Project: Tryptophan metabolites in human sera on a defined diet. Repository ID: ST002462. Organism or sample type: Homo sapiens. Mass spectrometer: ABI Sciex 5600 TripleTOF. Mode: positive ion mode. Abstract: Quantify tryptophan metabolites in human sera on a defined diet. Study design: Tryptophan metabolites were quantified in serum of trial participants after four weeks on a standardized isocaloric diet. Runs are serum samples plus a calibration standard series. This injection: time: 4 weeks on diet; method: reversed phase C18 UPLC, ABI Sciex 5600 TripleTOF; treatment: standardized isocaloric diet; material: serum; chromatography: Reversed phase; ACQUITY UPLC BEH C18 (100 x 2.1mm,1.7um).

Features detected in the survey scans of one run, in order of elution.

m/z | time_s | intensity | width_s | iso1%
122.107 | 890 | 1.3e3 | 12 | 17
250.203 | 890 | 1.1e3 | 9 | -
240.220 | 890 | 1.1e3 | 9 | -
371.360 | 890 | 9.2e2 | 18 | -
277.247 | 890 | 8.3e2 | 9 | -
412.826 | 890 | 8.2e2 | 44 | -
294.275 | 890 | 8.0e2 | 21 | -
356.338 | 890 | 7.6e2 | 11 | -
397.883 | 890 | 7.5e2 | 9 | -
441.349 | 890 | 7.3e2 | 11 | -
424.829 | 890 | 7.2e2 | 14 | 21
419.366 | 890 | 7.1e2 | 9 | -
409.317 | 890 | 7.1e2 | 16 | 53
228.256 | 892 | 1.5e4 | 7 | -
186.167 | 892 | 1.5e3 | 7 | -
494.419 | 892 | 1.3e3 | 12 | -
214.203 | 895 | 9.3e3 | 7 | 21
197.174 | 895 | 3.2e3 | 16 | -
252.184 | 895 | 3.2e3 | 7 | -
179.160 | 895 | 1.5e3 | 9 | -
231.203 | 895 | 1.2e3 | 11 | -
149.146 | 895 | 8.6e2 | 18 | -
352.286 | 899 | 3.5e4 | 9 | 24
194.135 | 899 | 6.3e3 | 9 | -
172.150 | 899 | 5.7e3 | 9 | 13
306.274 | 899 | 5.6e3 | 14 | 25
155.121 | 899 | 3.7e3 | 11 | -
312.288 | 899 | 3.4e3 | 9 | 23
200.185 | 899 | 3.4e3 | 9 | 15
109.110 | 899 | 1.9e3 | 9 | -
375.365 | 899 | 1.9e3 | 18 | 27
222.170 | 899 | 1.3e3 | 9 | -
368.262 | 899 | 9.1e2 | 14 | 23
107.094 | 899 | 7.4e2 | 11 | -
324.326 | 902 | 1.8e3 | 9 | -
346.311 | 902 | 1.2e3 | 9 | -
401.335 | 904 | 1.3e3 | 9 | -
482.374 | 906 | 1.8e3 | 14 | -
208.152 | 906 | 9.9e2 | 7 | -
493.336 | 909 | 3.4e3 | 7 | -
471.351 | 909 | 2.2e3 | 9 | -
352.286 | 913 | 1.4e4 | 7 | 26
306.275 | 913 | 3.6e3 | 7 | -
278.278 | 913 | 1.5e3 | 16 | -
254.275 | 915 | 3.4e4 | 9 | -
172.150 | 915 | 1.3e4 | 7 | 9
155.121 | 915 | 9.5e3 | 7 | -
194.135 | 915 | 5.9e3 | 7 | -
109.110 | 915 | 5.6e3 | 7 | -
165.128 | 915 | 3.8e3 | 7 | -
171.118 | 915 | 2.7e3 | 7 | -
153.105 | 915 | 2.2e3 | 7 | -
125.107 | 915 | 1.9e3 | 7 | -
135.092 | 915 | 1.5e3 | 7 | -
375.365 | 915 | 9.7e2 | 7 | -
237.245 | 915 | 9.7e2 | 9 | -
401.337 | 915 | 7.8e2 | 11 | 28
409.304 | 918 | 9.8e2 | 9 | 27
312.361 | 922 | 5.6e3 | 18 | 28
349.314 | 922 | 3.3e3 | 11 | -
416.364 | 922 | 3.2e3 | 9 | 36
315.210 | 922 | 2.0e3 | 9 | -
331.300 | 922 | 1.7e3 | 11 | -
410.810 | 922 | 1.5e3 | 11 | 64
478.385 | 922 | 1.4e3 | 9 | 29
367.328 | 922 | 1.3e3 | 11 | -
397.380 | 922 | 1.1e3 | 44 | -
389.311 | 922 | 9.3e2 | 18 | -
482.381 | 925 | 7.7e3 | 7 | -
309.238 | 925 | 1.5e3 | 9 | 18
281.694 | 927 | 2.0e3 | 9 | 32
254.275 | 929 | 9.9e3 | 9 | -
429.369 | 934 | 1.3e3 | 14 | 20
421.304 | 934 | 7.1e2 | 9 | 27
478.386 | 936 | 7.5e2 | 18 | -
326.343 | 943 | 2.8e3 | 14 | 23
349.328 | 943 | 1.0e3 | 16 | -
280.294 | 948 | 6.1e4 | 9 | 22
263.266 | 948 | 7.7e3 | 9 | 30
336.364 | 948 | 3.1e3 | 9 | 26
245.253 | 948 | 2.4e3 | 9 | -
485.370 | 948 | 2.3e3 | 12 | 33
302.280 | 948 | 1.9e3 | 9 | 30
376.362 | 948 | 1.6e3 | 9 | 35
449.203 | 950 | 4.8e3 | 12 | 22
348.327 | 950 | 3.4e3 | 18 | -
308.329 | 950 | 1.8e3 | 21 | 32
471.188 | 950 | 1.5e3 | 9 | -
285.311 | 955 | 7.6e2 | 25 | 22
466.385 | 957 | 3.1e3 | 7 | 28
280.294 | 961 | 9.1e4 | 11 | 27
263.266 | 961 | 1.2e4 | 14 | 17
245.253 | 961 | 2.8e3 | 14 | 19
302.279 | 961 | 2.4e3 | 14 | -
341.344 | 964 | 7.9e2 | 14 | 34
56.053 | 966 | 1.5e3 | 32 | -
343.326 | 971 | 1.7e3 | 46 | 52
268.293 | 973 | 3.2e3 | 9 | 22
370.355 | 973 | 9.2e2 | 23 | -
255.225 | 973 | 8.9e2 | 14 | -
380.322 | 975 | 1.9e3 | 9 | -
228.220 | 975 | 1.1e3 | 9 | -
226.204 | 975 | 1.0e3 | 7 | -
303.265 | 982 | 1.5e3 | 7 | 31
337.315 | 984 | 1.4e3 | 28 | -
336.317 | 987 | 4.7e3 | 25 | 46
355.325 | 987 | 2.8e3 | 9 | -
435.446 | 987 | 8.2e2 | 12 | -
334.310 | 987 | 7.1e2 | 7 | -
380.321 | 989 | 6.4e3 | 7 | 20
200.184 | 989 | 3.9e3 | 7 | 14
183.156 | 989 | 1.6e3 | 9 | -
181.140 | 989 | 1.0e3 | 7 | -
135.129 | 989 | 8.2e2 | 7 | -
321.351 | 996 | 1.5e3 | 23 | 25
228.220 | 996 | 9.0e2 | 9 | -
279.263 | 998 | 8.3e3 | 7 | 22
338.380 | 1001 | 8.0e4 | 23 | 28
437.341 | 1001 | 3.9e3 | 9 | -
329.309 | 1005 | 8.2e3 | 16 | 44
356.336 | 1005 | 2.5e3 | 34 | 52
487.419 | 1005 | 1.5e3 | 18 | 27
443.387 | 1005 | 1.2e3 | 18 | -
384.371 | 1005 | 9.6e2 | 60 | 55
184.092 | 1005 | 9.3e2 | 32 | -
474.524 | 1005 | 7.9e2 | 14 | -
256.291 | 1010 | 1.8e5 | 11 | 22
278.275 | 1010 | 8.0e2 | 9 | -
380.321 | 1014 | 2.6e3 | 11 | 20
393.343 | 1014 | 1.2e3 | 21 | -
200.184 | 1014 | 1.2e3 | 11 | -
415.322 | 1014 | 1.1e3 | 30 | -
193.163 | 1014 | 7.2e2 | 9 | -
413.315 | 1021 | 1.7e4 | 23 | 27
391.330 | 1021 | 1.0e4 | 23 | 28
54.012 | 1021 | 7.3e3 | 28 | -
149.037 | 1021 | 1.9e3 | 21 | 8
279.190 | 1021 | 1.5e3 | 25 | 18
60.048 | 1021 | 1.3e3 | 28 | -
261.177 | 1021 | 1.2e3 | 25 | -
399.372 | 1024 | 1.3e3 | 11 | -
122.107 | 1026 | 9.9e2 | 25 | -
352.258 | 1026 | 7.9e2 | 9 | -
354.255 | 1026 | 7.4e2 | 9 | -
56.052 | 1030 | 1.0e3 | 28 | 3
68.016 | 1033 | 7.1e2 | 25 | -
398.809 | 1035 | 1.2e3 | 21 | 49
343.828 | 1035 | 1.0e3 | 9 | 26
478.386 | 1035 | 9.9e2 | 18 | 50
282.310 | 1049 | 2.5e5 | 14 | 32
265.282 | 1049 | 1.8e4 | 12 | 25
283.014 | 1049 | 7.9e3 | 9 | -
247.268 | 1049 | 6.7e3 | 9 | -
281.421 | 1049 | 6.4e3 | 11 | -
304.295 | 1049 | 4.9e3 | 12 | 29
329.285 | 1049 | 2.9e3 | 16 | -
283.795 | 1049 | 2.2e3 | 9 | -
248.272 | 1049 | 2.1e3 | 9 | -
283.171 | 1049 | 2.1e3 | 12 | -
270.308 | 1049 | 1.0e3 | 12 | -
269.255 | 1053 | 4.4e3 | 9 | -
255.259 | 1053 | 1.6e3 | 7 | 27
122.107 | 1056 | 7.5e2 | 16 | -
56.052 | 1063 | 1.1e3 | 16 | -
283.170 | 1070 | 7.1e2 | 14 | -
282.310 | 1074 | 1.2e5 | 18 | 32
265.282 | 1074 | 7.3e3 | 14 | 22
247.268 | 1074 | 2.5e3 | 14 | 16
281.421 | 1074 | 2.3e3 | 16 | -
304.295 | 1074 | 2.3e3 | 16 | -
478.386 | 1074 | 1.1e3 | 18 | 25
305.282 | 1079 | 8.1e3 | 9 | 32
358.685 | 1079 | 8.6e2 | 7 | -
56.052 | 1083 | 1.1e3 | 39 | 4
343.326 | 1095 | 1.3e4 | 44 | -
343.828 | 1102 | 5.8e3 | 48 | 28
270.309 | 1104 | 1.8e3 | 9 | 21
357.342 | 1104 | 8.9e2 | 14 | 25
281.279 | 1106 | 7.6e3 | 12 | -
263.266 | 1106 | 7.0e3 | 12 | 22
245.253 | 1109 | 1.5e3 | 14 | 18
282.311 | 1116 | 1.5e3 | 9 | -
331.301 | 1116 | 1.3e3 | 9 | -
184.092 | 1116 | 1.1e3 | 14 | -
369.394 | 1139 | 4.7e3 | 39 | 27
342.318 | 1139 | 3.3e3 | 21 | -
413.316 | 1139 | 3.0e3 | 9 | -
398.809 | 1139 | 2.4e3 | 9 | 60
478.387 | 1139 | 1.6e3 | 9 | 29
412.827 | 1139 | 1.5e3 | 9 | 10
184.092 | 1139 | 1.2e3 | 9 | -
319.231 | 1139 | 1.0e3 | 9 | 17
122.107 | 1139 | 7.4e2 | 71 | -
60.048 | 1141 | 1.1e3 | 90 | -
408.356 | 1145 | 3.3e3 | 12 | 27
228.219 | 1145 | 2.8e3 | 12 | 17
226.204 | 1145 | 2.6e3 | 12 | 16
209.175 | 1145 | 1.0e3 | 12 | 14
342.819 | 1148 | 1.4e3 | 25 | -
370.301 | 1148 | 9.8e2 | 21 | 48
